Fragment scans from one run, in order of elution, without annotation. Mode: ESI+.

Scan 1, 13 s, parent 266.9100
53.010 45
57.935 65
84.960 89
96.857 45
98.984 184
140.994 999
168.989 771
174.901 72
192.912 58
211.881 91
229.892 340
239.875 54
244.888 200

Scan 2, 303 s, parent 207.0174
59.999 16
84.960 93
104.886 17
113.963 24
115.964 999
116.053 23
116.972 23
133.974 248
136.959 22
156.990 22
165.113 69
165.991 74
184.001 120

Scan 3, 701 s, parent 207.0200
58.065 57
75.956 27
102.036 33
104.113 32
115.964 999
123.044 63
124.087 44
133.974 209
149.097 31
156.991 29
165.113 156
165.990 51
184.001 141

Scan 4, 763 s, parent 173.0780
85.971 19
89.071 19
118.967 25
173.078 999

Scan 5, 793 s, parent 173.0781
69.020 19
118.967 22
173.078 999

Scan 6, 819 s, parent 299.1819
102.991 62
214.763 65
299.182 999

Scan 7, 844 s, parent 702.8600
52.905 11
90.976 535
158.964 614
226.951 999
242.809 15
294.937 32
362.926 105
449.514 16
479.973 17

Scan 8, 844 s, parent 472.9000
64.978 999
90.976 118
102.920 52
156.189 55
158.965 69
184.888 66
192.913 61
200.863 84
200.952 998

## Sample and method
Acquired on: Q Exactive
Run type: blank
Dataset: ABX 3D Mouse Plates 22-28
MassIVE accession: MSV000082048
